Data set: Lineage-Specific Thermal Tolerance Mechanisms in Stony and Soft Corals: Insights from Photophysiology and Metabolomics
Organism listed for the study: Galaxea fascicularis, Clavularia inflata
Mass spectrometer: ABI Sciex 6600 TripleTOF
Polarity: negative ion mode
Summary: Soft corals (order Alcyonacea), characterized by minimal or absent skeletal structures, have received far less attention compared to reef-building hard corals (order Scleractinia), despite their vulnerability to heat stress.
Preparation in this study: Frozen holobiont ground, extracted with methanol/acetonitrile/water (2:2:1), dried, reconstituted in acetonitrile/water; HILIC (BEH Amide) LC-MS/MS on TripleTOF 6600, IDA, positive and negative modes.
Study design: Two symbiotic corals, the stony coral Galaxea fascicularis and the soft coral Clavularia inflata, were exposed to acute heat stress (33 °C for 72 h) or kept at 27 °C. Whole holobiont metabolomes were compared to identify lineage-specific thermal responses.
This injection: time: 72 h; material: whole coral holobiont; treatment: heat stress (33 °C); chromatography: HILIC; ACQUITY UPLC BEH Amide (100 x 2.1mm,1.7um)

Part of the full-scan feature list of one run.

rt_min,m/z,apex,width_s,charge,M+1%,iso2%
2.60,509.458,6.2e6,4,1,36,-
2.60,254.071,6.0e6,4,-,-,-
2.60,194.050,3.5e6,4,-,-,-
2.60,129.056,3.4e6,11,-,-,-
2.60,1017.579,3.3e6,17,-,-,-
2.60,236.991,3.3e6,18,-,-,-
2.60,483.274,2.2e6,3,-,-,-
2.60,237.055,2.2e6,5,-,-,-
2.60,186.008,1.7e6,7,-,-,-
2.60,507.443,1.7e6,6,1,53,-
2.60,681.350,1.4e6,18,1,43,-
2.60,225.055,1.4e6,5,-,-,-
2.60,171.068,1.4e6,94,-,-,-
2.60,242.025,1.3e6,5,-,-,-
2.60,467.411,1.2e6,5,-,-,-
2.60,1039.553,1.2e6,9,1,68,-
2.60,799.531,1.2e6,9,-,-,-
2.60,479.411,1.1e6,3,-,-,-
2.60,902.613,1.1e6,4,-,-,-
2.60,133.041,8.7e5,34,-,-,-
2.60,136.040,6.9e5,9,-,-,-
2.61,96.960,3.2e6,5,-,-,-
2.61,983.575,2.9e6,4,1,58,35
2.61,482.261,2.0e6,4,-,-,-
2.61,496.445,1.5e6,6,-,-,-
2.61,1046.570,9.1e5,3,-,-,-
2.61,141.031,8.6e5,6,-,-,-
2.61,173.058,7.6e5,9,-,-,-
2.61,159.043,6.6e5,4,-,-,-
2.62,695.442,7.5e6,3,1,47,-
2.62,462.299,5.5e6,11,1,27,-
2.62,481.427,3.3e6,5,1,35,-
2.62,700.364,3.0e6,13,-,-,-
2.62,1015.564,3.0e6,12,1,69,-
2.62,1001.567,1.4e6,19,-,-,-
2.62,218.026,1.2e6,4,-,-,-
2.62,79.957,1.1e6,22,-,-,-
2.62,672.461,8.1e5,3,-,-,-
2.62,85.008,8.0e5,5,-,-,-
2.62,169.016,6.7e5,10,-,-,-
2.62,987.603,5.6e5,3,-,-,-
2.63,1023.574,4.7e6,3,1,38,30
2.63,176.981,4.4e6,5,-,-,-
2.63,230.026,4.4e6,5,-,-,-
2.63,192.959,3.1e6,6,-,-,-
2.63,178.978,2.1e6,6,-,-,-
2.63,878.568,1.8e6,5,1,56,40
2.63,828.575,1.7e6,5,1,55,-
2.63,232.023,1.3e6,3,-,-,-
2.63,304.131,1.3e6,9,-,-,-
2.63,194.956,1.2e6,7,-,-,-
2.63,107.501,1.0e6,6,-,-,-
2.64,733.321,2.1e6,6,1,35,-
2.64,531.273,1.8e6,3,-,-,-
2.64,830.584,1.5e6,10,-,-,-
2.64,159.966,1.3e6,5,-,-,-
2.64,1015.502,1.1e6,4,-,-,-
2.64,759.338,9.1e5,12,-,-,-
2.65,110.394,8.5e6,3,3,23,-
2.65,1000.564,3.4e6,12,-,-,-
2.65,665.394,2.0e6,3,-,-,-
2.65,110.168,1.9e6,5,-,-,-
2.65,258.008,1.1e6,16,-,-,-
2.65,800.541,1.0e6,8,-,-,-
2.65,212.057,9.5e5,5,-,-,-
2.65,226.072,7.5e5,23,-,-,-
2.65,794.547,6.7e5,4,-,-,-
2.66,110.505,7.7e6,4,-,-,-
2.66,110.281,6.3e6,3,-,-,-
2.66,521.289,4.4e6,3,-,-,-
2.66,1051.483,2.8e6,3,1,62,71
2.66,110.616,2.6e6,3,-,-,-
2.66,1049.477,1.9e6,3,1,62,-
2.66,215.015,1.4e6,28,-,-,-
2.66,96.970,1.1e6,7,-,-,-
2.66,354.237,1.1e6,6,-,-,-
2.66,139.040,8.1e5,15,-,-,-
2.66,155.866,7.9e5,20,-,-,-
2.66,379.177,7.3e5,7,-,-,-
2.66,176.035,6.7e5,24,-,-,-
2.68,107.279,5.9e6,4,-,-,-
2.68,107.503,5.2e6,3,3,29,-
2.68,575.227,3.8e6,4,-,-,-
2.68,107.614,3.3e6,3,3,26,-
2.68,549.229,3.0e6,3,-,-,-
2.68,509.289,1.9e6,3,-,-,-
2.68,285.207,1.4e6,13,-,-,-
2.68,137.892,1.2e6,9,-,-,-
2.68,1012.530,1.1e6,11,-,-,-
2.68,337.166,9.1e5,10,-,-,-
2.68,183.042,8.9e5,14,-,-,-
2.68,175.051,8.5e5,13,-,-,-
2.68,156.931,8.0e5,13,-,-,-
2.69,107.391,4.7e6,4,3,34,-
2.69,613.243,4.4e6,7,1,23,47
2.69,135.895,3.2e6,8,-,-,-
2.69,571.280,3.1e6,4,-,-,-
2.69,639.377,2.5e6,3,-,-,-
2.69,367.213,2.5e6,11,-,-,-
2.69,243.992,2.0e6,13,-,-,-
2.69,687.337,1.7e6,11,-,-,-
2.69,684.402,1.6e6,4,-,-,-
2.69,451.180,1.6e6,5,-,-,-
2.69,227.997,1.5e6,7,-,-,-
2.69,132.900,1.4e6,13,-,-,-
2.69,634.409,1.3e6,6,-,-,-
2.69,220.048,1.3e6,5,-,-,-
2.69,689.337,1.2e6,5,-,-,-
2.69,440.339,1.2e6,5,-,-,-
2.69,381.192,8.8e5,14,-,-,-
2.69,121.052,7.8e5,59,-,-,-
2.69,701.167,7.2e5,7,-,-,-
2.70,107.615,6.9e6,3,3,23,-
2.70,228.028,3.8e6,14,-,-,-
2.70,107.727,3.7e6,4,-,-,-
2.70,577.244,2.7e6,5,1,39,45
2.70,963.488,1.6e6,6,-,-,-
2.70,319.167,1.3e6,8,-,-,-
2.70,657.140,1.3e6,5,-,-,-
2.70,181.000,1.1e6,18,-,-,-
2.70,193.000,1.1e6,17,-,-,-
2.70,517.258,9.9e5,13,-,-,-
2.70,126.987,8.5e5,10,-,-,-
2.70,902.550,6.3e5,4,-,-,-
2.71,483.274,4.6e6,3,-,-,-
2.71,955.517,2.9e6,3,-,-,-
2.71,953.504,2.5e6,4,1,75,-
2.71,165.031,1.3e6,11,-,-,-
2.71,71.463,1.3e6,3,-,-,-
2.71,744.555,8.3e5,7,-,-,-
2.71,78.590,7.5e5,7,-,-,-
2.71,394.055,7.2e5,3,-,-,-
2.72,951.579,8.9e6,3,1,51,54
2.72,439.138,4.2e6,4,1,25,26
2.72,329.234,2.1e6,13,-,-,-
2.72,392.058,2.1e6,5,-,-,-
2.72,683.306,1.3e6,7,-,-,-
2.72,158.939,9.2e5,8,-,-,-
2.73,941.503,8.8e6,3,1,55,-
2.73,96.922,4.2e6,15,-,-,-
2.73,497.325,2.6e6,2,-,-,-
2.73,331.192,1.3e6,27,-,-,-
2.73,150.861,1.1e6,13,-,-,-
2.73,901.547,1.1e6,4,-,-,-
2.73,183.007,9.6e5,13,-,-,-
2.73,204.825,9.1e5,11,-,-,-
2.73,391.286,9.0e5,5,-,-,-
2.73,831.587,7.9e5,5,1,77,-
2.73,311.296,6.7e5,8,-,-,-
2.74,155.911,6.0e6,17,-,-,-
2.74,157.908,5.3e6,15,-,-,-
2.74,925.565,4.5e6,3,1,47,41
2.74,923.550,3.9e6,4,1,49,-
2.74,1007.514,3.2e6,11,1,65,-
2.74,919.520,2.2e6,5,1,62,-
2.74,159.906,1.7e6,10,-,-,-
2.74,135.045,1.1e6,5,-,-,-
2.74,794.547,8.6e5,5,-,-,-
2.74,130.884,8.5e5,17,-,-,-
2.74,761.162,6.9e5,5,-,-,-
2.74,202.828,6.2e5,9,-,-,-
2.75,527.254,9.7e6,4,1,21,-
2.75,148.864,4.9e6,19,-,-,-
2.75,921.534,3.0e6,4,1,61,-
2.75,170.024,2.5e6,5,-,-,-
2.75,182.049,1.8e6,13,-,-,-
2.75,483.309,1.3e6,4,-,-,-
2.75,172.021,9.1e5,5,-,-,-
2.76,246.021,5.6e6,9,-,-,-
2.76,1023.511,3.1e6,6,1,64,-
2.76,583.318,2.6e6,3,1,44,-
2.76,248.018,2.1e6,9,-,-,-
2.76,110.899,1.6e6,10,-,-,-
2.76,153.869,1.4e6,19,-,-,-
2.76,660.462,9.2e5,4,-,-,-
2.76,897.531,6.1e5,3,-,-,-
2.77,1025.522,4.2e6,6,1,58,43
2.77,505.300,3.4e6,3,-,-,-
2.77,469.294,3.2e6,3,-,-,-
2.77,710.454,1.2e6,4,-,-,-
2.77,630.414,1.1e6,5,-,-,-
2.77,493.273,8.1e5,4,-,-,-
2.77,677.370,5.6e5,3,-,-,-
2.79,581.301,9.5e6,3,1,38,-
2.79,327.218,1.9e6,17,-,-,-
2.79,981.498,1.5e6,11,1,76,-
2.79,703.153,1.4e6,9,1,59,68
2.79,532.305,1.2e6,4,-,-,-
2.79,423.185,1.1e6,5,-,-,-
2.79,184.935,8.4e5,15,-,-,-
2.79,90.986,7.2e5,4,-,-,-
2.79,642.390,6.6e5,3,-,-,-
2.79,128.886,5.1e5,4,-,-,-
2.80,108.902,2.1e6,15,-,-,-
2.80,997.490,1.5e6,5,1,56,-
2.80,305.151,1.1e6,3,-,-,-
2.80,739.537,1.0e6,7,-,-,-
2.80,1003.528,7.6e5,4,-,-,-
2.81,999.507,2.6e6,5,1,56,56
2.81,593.256,1.8e6,3,-,-,-
2.81,182.938,1.8e6,15,-,-,-
2.81,528.276,1.5e6,3,-,-,-
2.81,110.025,1.5e6,11,-,-,-
2.81,173.058,6.3e5,13,-,-,-
2.81,132.032,5.8e5,5,-,-,-
2.82,649.207,5.9e6,3,1,39,82
2.82,1009.527,4.0e6,12,1,52,41
2.82,665.185,1.8e6,3,-,-,-
2.82,653.203,1.5e6,3,-,-,-
2.82,138.823,1.3e6,3,-,-,-
2.82,667.181,1.3e6,3,-,-,-
2.82,257.078,1.0e6,5,-,-,-
2.82,628.339,6.6e5,5,-,-,-
2.82,218.914,6.6e5,15,-,-,-
2.82,355.984,6.4e5,22,-,-,-
2.82,837.507,6.3e5,21,-,-,-
2.82,140.035,5.3e5,19,-,-,-
2.83,553.269,4.5e6,3,1,32,-
2.83,983.512,2.2e6,12,1,56,-
2.83,575.254,2.0e6,3,-,-,-
2.83,200.057,1.8e6,9,-,-,-
2.83,312.073,1.3e6,3,-,-,-
2.83,498.326,1.1e6,5,-,-,-
2.83,526.257,7.0e5,3,-,-,-
2.83,93.022,6.7e5,10,-,-,-
2.83,837.341,6.6e5,5,-,-,-
2.83,220.911,5.8e5,8,-,-,-
2.83,498.992,5.2e5,7,-,-,-
2.84,985.523,1.3e6,17,-,-,-
2.84,265.145,9.8e5,3,-,-,-
2.84,309.135,6.0e5,3,-,-,-
2.84,987.536,5.6e5,5,-,-,-
2.85,716.177,4.9e6,4,1,53,47
2.85,541.269,1.7e6,3,-,-,-
2.85,717.520,1.1e6,3,-,-,-
2.85,670.422,5.9e5,3,-,-,-
2.86,91.030,6.6e6,3,-,-,-
2.86,795.639,1.7e6,6,1,58,-
2.86,687.510,6.2e5,6,-,-,-
2.86,620.430,6.1e5,5,-,-,-
2.86,425.291,5.2e5,4,-,-,-
2.87,97.030,7.5e6,5,-,-,-
2.87,159.030,6.4e6,5,-,-,-
2.87,405.278,3.9e6,6,1,24,-
2.87,797.654,3.2e6,7,1,50,21
2.87,803.451,2.3e6,6,1,50,-
2.87,403.262,1.7e6,5,-,-,-
2.87,845.631,1.7e6,6,1,51,-
2.87,582.379,1.4e6,15,-,-,-
2.87,805.463,1.3e6,4,-,-,-
2.87,377.246,1.2e6,5,-,-,-
2.87,831.479,8.6e5,6,-,-,-
2.87,369.229,8.6e5,20,-,-,-
2.87,547.269,7.0e5,4,-,-,-
2.87,175.051,6.1e5,13,-,-,-
2.87,152.884,5.5e5,5,-,-,-
2.87,580.363,5.3e5,4,-,-,-
2.88,453.334,3.9e6,3,1,28,-
2.88,847.647,3.4e6,7,1,45,48
2.88,197.808,2.6e6,3,-,-,-
2.88,195.811,2.2e6,3,-,-,-
2.88,769.623,1.7e6,5,1,41,-
2.88,682.217,1.6e6,3,1,49,-
2.88,819.616,1.4e6,5,1,43,-
2.88,583.363,1.3e6,3,-,-,-
2.88,441.169,1.1e6,7,-,-,-
2.88,409.311,1.1e6,3,-,-,-
2.88,73.131,9.3e5,3,-,-,-
2.88,584.374,7.5e5,6,-,-,-
2.88,228.954,5.7e5,3,-,-,-
2.88,830.471,5.4e5,5,-,-,-
2.90,171.008,4.8e6,5,-,-,-
2.90,213.017,3.6e6,29,-,-,-
2.90,136.028,2.6e6,4,-,-,-
2.90,173.005,1.9e6,4,-,-,-
2.90,325.202,1.3e6,14,-,-,-
2.90,214.145,7.5e5,9,-,-,-
2.90,450.196,6.8e5,11,-,-,-
2.90,980.681,6.7e5,13,-,-,-
2.90,497.660,6.2e5,13,-,-,-
2.90,947.004,5.2e5,6,-,-,-
2.91,771.639,1.5e6,7,1,44,-
2.91,525.238,1.4e6,3,-,-,-
2.91,821.630,1.2e6,7,-,-,-
2.91,806.467,6.4e5,9,-,-,-
2.92,793.600,1.0e6,6,-,-,-
2.92,219.081,8.9e5,5,-,-,-
2.92,980.015,6.6e5,16,-,-,-
2.92,836.677,5.7e5,5,-,-,-
2.93,193.979,2.0e6,23,-,-,-
2.93,743.608,1.3e6,6,1,45,-
2.93,829.466,1.2e6,11,-,-,-
2.93,128.899,6.0e5,5,-,-,-
2.94,713.561,7.0e5,4,-,-,-
2.95,715.577,4.1e6,5,1,42,11
2.95,765.569,3.0e6,5,1,45,33
2.95,722.319,1.8e6,11,-,-,-
2.95,1105.020,6.1e5,9,-,-,-
2.96,173.009,2.5e6,7,-,-,-
2.96,315.139,1.6e6,3,-,-,-
2.96,720.302,1.3e6,12,-,-,-
2.96,973.472,1.0e6,8,1,62,-
2.96,281.151,7.9e5,3,-,-,-
2.96,1054.014,6.2e5,17,-,-,-
2.97,70.946,3.6e6,24,-,-,-
2.97,838.007,1.3e6,11,1,70,-
2.97,309.207,1.2e6,3,-,-,-
2.97,115.004,1.0e6,7,-,-,-
2.97,685.530,9.5e5,3,-,-,-
2.97,724.312,7.0e5,11,-,-,-
2.97,496.994,6.7e5,5,-,-,-
2.97,982.012,5.7e5,15,-,-,-
2.97,735.523,5.5e5,3,-,-,-
2.97,181.062,5.1e5,3,-,-,-
2.98,659.156,5.4e6,4,1,52,61
2.98,140.976,3.5e6,24,-,-,-
2.98,389.210,2.5e6,3,-,-,-
2.98,330.482,7.9e5,16,-,-,-
2.98,356.983,6.8e5,17,-,-,-
2.98,723.319,6.0e5,7,-,-,-
2.99,837.007,7.8e5,20,-,-,-
2.99,943.014,6.6e5,11,-,-,-
3.01,657.140,1.9e6,5,1,46,-
3.01,508.378,1.2e6,3,-,-,-
3.01,944.012,1.0e6,11,-,-,-
3.01,305.047,6.7e5,5,-,-,-
3.01,1051.018,6.2e5,13,-,-,-
3.02,429.297,9.0e6,3,1,24,-
3.02,302.066,4.2e6,8,1,11,30
3.02,206.082,2.3e6,3,-,-,-
3.02,603.366,1.8e6,3,-,-,-
3.02,654.295,1.7e6,5,1,39,97
3.02,708.235,1.6e6,5,1,49,43
3.02,706.237,1.4e6,4,-,-,-
3.02,656.246,1.3e6,4,-,-,-
3.02,323.187,1.2e6,9,-,-,-
3.02,690.259,1.0e6,4,-,-,-
3.02,658.242,9.0e5,4,-,-,-
3.02,283.243,8.8e5,3,-,-,-
3.02,606.289,7.7e5,4,-,-,-
3.02,195.042,6.1e5,20,-,-,-
3.02,289.051,5.9e5,6,-,-,-
3.03,620.381,3.1e6,3,1,47,-
3.03,195.976,2.8e6,24,-,-,-
3.03,287.054,1.9e6,6,-,-,-
3.03,493.239,1.7e6,3,-,-,-
3.03,692.257,1.5e6,4,-,-,-
3.03,604.294,1.5e6,4,-,-,-
3.03,632.313,1.2e6,3,-,-,-
3.03,695.303,1.0e6,6,-,-,-
3.03,465.299,9.9e5,11,-,-,-
3.03,945.511,9.5e5,13,-,-,-
3.03,694.667,8.2e5,19,-,-,-
3.03,694.255,7.8e5,3,-,-,-
3.03,691.262,7.6e5,3,-,-,-
3.03,111.045,7.5e5,11,-,-,-
3.03,160.842,7.4e5,15,-,-,-
3.03,74.940,7.1e5,21,-,-,-
3.03,86.001,6.9e5,23,-,-,-
3.03,634.311,6.0e5,3,-,-,-
3.03,693.335,5.9e5,9,-,-,-
3.03,123.902,5.9e5,10,-,-,-
3.03,640.267,5.8e5,3,-,-,-
3.04,196.062,9.9e6,9,1,10,-
3.04,134.865,2.0e6,17,-,-,-
3.04,415.282,1.7e6,3,-,-,-
3.04,197.973,1.4e6,24,-,-,-
3.04,1033.494,1.0e6,4,1,48,-
3.04,1052.016,8.3e5,21,-,-,-
3.04,377.246,7.8e5,5,-,-,-
3.04,836.509,7.5e5,10,-,-,-
3.04,979.349,6.7e5,18,-,-,-
3.04,838.673,6.6e5,11,-,-,-
3.04,1050.022,5.8e5,17,-,-,-
3.04,123.949,5.7e5,21,-,-,-
3.04,892.008,5.5e5,9,-,-,-
3.04,835.011,5.2e5,10,-,-,-
3.05,139.040,1.5e6,9,-,-,-
3.05,166.051,1.4e6,10,-,-,-
3.05,1078.019,6.3e5,5,2,70,-
3.05,785.005,5.5e5,14,-,-,-
3.05,784.337,5.1e5,9,-,-,-
3.06,142.973,3.3e6,23,-,-,-
3.06,72.943,2.9e6,23,-,-,-
3.06,148.040,1.4e6,11,-,-,-
3.06,89.970,1.2e6,24,-,-,-
3.06,144.970,1.1e6,23,-,-,-
3.06,498.991,7.4e5,13,-,-,-
3.06,500.323,7.1e5,12,-,-,-
3.06,838.506,6.1e5,13,-,-,-
3.06,1079.021,5.2e5,9,-,-,-
3.07,251.079,4.3e6,5,-,-,-
3.07,570.321,1.1e6,3,-,-,-
3.07,136.040,1.1e6,7,-,-,-
3.07,136.863,8.7e5,16,-,-,-
3.07,836.010,8.4e5,20,-,-,-
3.07,946.012,7.9e5,19,-,-,-
3.07,499.657,7.6e5,16,-,-,-
3.07,520.328,7.5e5,3,-,-,-
3.07,354.986,6.4e5,13,-,-,-
